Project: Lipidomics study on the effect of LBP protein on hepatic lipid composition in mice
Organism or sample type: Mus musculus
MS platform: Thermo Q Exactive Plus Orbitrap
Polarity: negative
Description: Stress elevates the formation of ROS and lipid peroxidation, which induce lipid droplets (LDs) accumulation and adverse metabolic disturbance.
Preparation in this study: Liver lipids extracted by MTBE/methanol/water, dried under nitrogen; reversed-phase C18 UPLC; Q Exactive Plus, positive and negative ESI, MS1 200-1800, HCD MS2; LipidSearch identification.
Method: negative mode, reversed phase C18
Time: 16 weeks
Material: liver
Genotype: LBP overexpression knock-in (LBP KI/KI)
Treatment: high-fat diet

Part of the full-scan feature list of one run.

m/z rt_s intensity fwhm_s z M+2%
468.8935 386 1.1e5 153 - -
393.8911 386 4.9e4 114 - -
518.8297 386 3.6e4 34 - -
520.8319 387 4.1e4 9 - -
505.3294 388 2.1e5 9 1 -
587.2356 388 1.0e5 9 1 -
495.3006 388 3.6e4 9 - -
764.5466 391 2.9e5 7 1 -
672.4453 391 7.1e4 7 - -
282.2501 391 3.6e4 22 - -
743.4824 392 6.1e4 9 - -
433.3425 392 4.1e4 27 - -
656.8171 394 5.1e4 22 - -
540.8178 395 2.5e5 5 - -
299.9170 395 2.3e5 14 - -
252.7759 395 2.3e5 8 - -
262.7669 395 1.6e5 7 - -
390.8679 395 1.5e5 7 - -
260.7702 395 1.4e5 9 - -
435.8911 395 1.2e5 178 - -
254.7730 395 1.1e5 9 - -
270.7989 395 1.0e5 8 - -
608.8058 395 8.2e4 8 - -
676.7927 395 7.2e4 8 - -
232.9301 395 6.3e4 7 - -
328.9015 395 5.9e4 19 - -
443.8278 395 5.4e4 16 - -
514.8162 395 5.2e4 26 - -
412.8498 395 5.1e4 9 - -
392.8933 395 4.9e4 100 - -
310.8555 395 4.4e4 69 - -
464.8759 395 4.1e4 54 - -
264.8706 395 3.9e4 11 - -
248.8854 395 3.8e4 28 - -
233.9285 395 3.6e4 38 - -
214.9923 396 3.9e4 22 - -
793.4984 398 2.8e5 7 1 -
244.8863 398 4.0e4 79 - -
1092.2944 398 3.5e4 8 - -
520.8314 399 3.9e4 23 - -
